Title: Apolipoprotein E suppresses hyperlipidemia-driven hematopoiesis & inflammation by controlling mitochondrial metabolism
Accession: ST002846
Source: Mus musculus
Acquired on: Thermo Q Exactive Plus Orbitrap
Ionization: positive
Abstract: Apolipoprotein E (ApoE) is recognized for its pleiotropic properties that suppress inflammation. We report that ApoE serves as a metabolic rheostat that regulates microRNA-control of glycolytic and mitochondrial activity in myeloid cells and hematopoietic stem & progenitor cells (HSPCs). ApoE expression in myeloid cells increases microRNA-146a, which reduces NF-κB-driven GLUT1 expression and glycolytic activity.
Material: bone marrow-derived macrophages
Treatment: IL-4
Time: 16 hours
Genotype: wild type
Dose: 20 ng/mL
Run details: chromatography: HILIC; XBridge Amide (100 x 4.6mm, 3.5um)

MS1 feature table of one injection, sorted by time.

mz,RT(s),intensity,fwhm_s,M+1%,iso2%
189.069,886,6.8e4,45,-,-
168.052,886,5.4e4,22,-,-
175.128,887,1.9e5,7,-,-
191.139,887,8.8e4,20,-,-
136.062,889,1.1e6,43,-,-
180.105,889,9.8e4,193,-,-
142.035,889,7.1e4,25,-,-
454.112,889,7.1e4,8,-,-
121.974,889,5.9e4,12,-,-
147.106,891,4.6e5,17,-,-
147.181,891,1.2e5,10,-,-
692.056,891,7.3e4,7,-,-
249.063,891,5.7e4,38,-,-
654.107,892,8.9e5,10,21,-
158.165,892,5.1e5,121,10,-
147.118,892,4.7e5,10,-,-
229.103,892,4.2e5,13,-,-
191.077,892,4.1e5,10,-,-
245.081,892,2.1e5,12,-,-
676.076,892,1.8e5,12,-,-
129.139,892,1.7e5,13,-,-
286.107,892,1.6e5,15,-,-
207.051,892,1.5e5,10,-,-
130.081,892,1.3e5,7,-,-
147.102,892,1.1e5,18,-,-
169.095,892,1.1e5,12,-,-
288.132,892,1.0e5,12,-,-
130.090,892,1.0e5,13,-,-
251.085,892,7.1e4,8,-,-
130.105,892,6.8e4,10,-,-
337.171,892,6.0e4,13,-,-
292.142,892,5.9e4,18,-,-
350.228,892,5.8e4,8,-,-
84.081,894,1.1e6,8,-,-
147.119,894,6.1e5,18,-,-
556.137,894,2.1e5,8,-,-
147.046,894,1.8e5,13,-,-
130.091,894,1.4e5,22,-,-
64.017,894,8.9e4,45,-,-
473.135,894,5.7e4,20,-,-
68.127,896,2.4e5,5,-,-
269.107,896,6.1e4,127,-,-
131.084,896,5.4e4,8,-,-
147.107,897,6.9e5,20,-,-
148.110,897,6.7e5,22,7,-
147.108,897,6.6e5,10,-,-
161.120,897,1.5e5,15,-,-
147.133,897,1.4e5,17,-,-
130.081,897,1.4e5,15,-,-
147.122,897,1.2e5,20,-,-
101.107,897,8.7e4,17,-,-
389.239,897,5.8e4,12,-,-
68.128,899,1.1e6,7,-,-
68.127,899,4.8e5,12,-,-
307.083,899,3.6e5,8,-,-
161.135,899,1.8e5,18,-,-
759.262,899,1.8e5,12,40,-
68.239,899,1.7e5,8,-,-
258.110,899,1.1e5,13,-,-
216.632,899,1.1e5,8,-,-
483.248,899,1.0e5,13,-,-
137.065,899,9.0e4,37,-,-
189.058,899,8.7e4,12,-,-
147.099,899,6.5e4,17,-,-
153.288,899,6.2e4,8,-,-
102.066,899,6.1e4,12,-,-
369.249,901,6.8e5,17,18,-
651.113,901,4.8e5,13,29,18
657.122,901,2.0e5,17,-,-
190.107,901,1.9e5,12,-,-
613.210,901,1.7e5,8,-,-
669.077,901,1.2e5,12,-,-
147.092,901,1.0e5,23,-,-
147.134,901,7.9e4,20,-,-
149.082,901,7.6e4,69,-,-
754.175,901,6.7e4,8,-,-
68.238,901,6.3e4,7,-,-
671.074,901,5.9e4,8,-,-
225.098,901,5.8e4,13,-,-
80.049,902,9.8e4,45,-,-
408.234,902,7.9e4,8,-,-
170.093,902,7.5e4,35,-,-
147.108,904,4.4e5,8,-,-
161.123,904,2.2e5,7,-,-
161.121,904,2.0e5,12,-,-
162.126,904,1.7e5,18,-,-
673.096,906,1.1e5,15,-,-
676.087,906,5.8e4,18,-,-
268.998,906,5.5e4,79,-,-
382.029,907,6.5e4,32,-,-
337.899,907,6.1e4,10,-,-
251.085,909,5.9e4,10,-,-
243.158,912,8.2e4,19,-,-
567.940,912,5.5e4,25,-,-
163.108,914,7.6e4,27,-,-
467.996,916,1.9e5,10,-,-
247.004,916,1.4e5,88,-,-
262.982,916,9.0e4,114,-,-
122.964,916,7.1e4,100,-,-
775.210,917,3.7e5,10,31,-
251.160,923,1.0e5,34,-,-
331.147,923,9.4e4,20,-,-
352.125,923,5.8e4,17,-,-
523.971,924,3.5e5,14,18,15
547.972,924,3.0e5,14,27,18
631.080,924,1.8e5,12,-,-
544.915,924,1.6e5,19,-,-
564.998,924,1.3e5,12,-,-
519.029,924,1.1e5,12,-,-
569.953,924,6.9e4,14,-,-
366.169,924,6.9e4,20,-,-
585.929,924,6.3e4,14,-,-
583.992,924,6.2e4,10,-,-
307.062,924,5.8e4,17,-,-
175.144,926,1.4e6,7,-,-
484.975,926,1.1e6,14,10,-
506.958,926,9.2e5,14,10,-
351.158,926,3.7e5,131,-,-
522.932,926,3.7e5,15,12,-
395.195,926,3.1e5,72,-,-
422.195,926,2.8e5,29,-,-
727.189,926,2.5e5,10,35,-
324.158,926,1.9e5,140,-,-
528.941,926,1.6e5,17,-,-
563.948,926,1.4e5,12,-,-
376.101,926,6.4e4,17,-,-
377.096,926,6.0e4,10,-,-
473.135,926,5.6e4,25,-,-
446.135,928,1.2e5,29,-,-
346.071,928,7.8e4,57,-,-
445.233,929,8.8e4,83,-,-
380.184,929,5.5e4,24,-,-
147.108,936,6.9e4,19,-,-
83.063,939,1.1e5,29,-,-
64.017,939,7.5e4,19,-,-
116.071,946,1.2e6,130,-,-
185.990,946,6.5e4,114,-,-
218.943,946,6.1e4,135,-,-
505.975,955,2.2e5,16,-,-
505.958,955,6.0e4,10,-,-
521.948,957,1.0e5,14,-,-
181.025,957,5.4e4,26,-,-
206.152,959,2.7e5,28,26,-
501.018,959,8.0e4,12,-,-
705.028,960,9.9e4,12,82,-
341.003,960,6.5e4,24,-,-
298.187,971,1.0e5,28,-,-
561.954,974,7.6e4,17,-,-
523.998,976,1.2e6,17,13,3
545.980,976,1.7e5,21,16,-
541.025,976,9.7e4,14,-,-
562.993,976,6.4e4,17,-,-
325.160,995,9.3e5,21,13,-
347.142,995,7.1e4,21,-,-
627.199,1004,5.7e4,10,-,-
123.055,1039,1.2e6,14,-,-
487.213,1044,1.2e5,17,-,-
303.087,1045,8.8e4,52,-,-
301.071,1045,5.5e4,38,-,-
344.113,1047,6.9e4,52,-,-
287.092,1049,7.9e4,52,-,-
299.110,1049,7.0e4,42,-,-
123.055,1053,1.2e6,14,-,-
345.097,1053,6.1e4,40,-,-
330.098,1054,1.6e5,45,-,-
709.646,1058,1.2e5,10,-,-
457.161,1058,7.3e4,52,-,-
621.316,1058,5.7e4,9,-,-
828.087,1059,6.9e5,10,-,-
827.920,1059,5.7e5,10,106,-
828.421,1059,4.7e5,10,-,-
709.932,1059,3.6e5,10,-,-
709.789,1059,2.7e5,10,-,-
827.753,1059,2.4e5,10,66,-
710.505,1059,9.1e4,9,-,-
834.410,1059,8.7e4,7,76,-
710.076,1061,4.4e5,10,-,-
710.219,1061,3.3e5,10,-,-
710.362,1061,2.0e5,10,-,-
334.137,1061,9.8e4,64,-,-
834.245,1061,8.1e4,9,106,-
473.135,1061,7.3e4,45,-,-
831.916,1061,5.4e4,12,-,-
123.055,1065,1.1e6,9,-,-
118.086,1072,1.4e6,14,-,-
74.096,1072,7.3e5,311,-,-
118.086,1080,1.4e6,7,-,-
74.096,1094,9.5e5,22,-,-
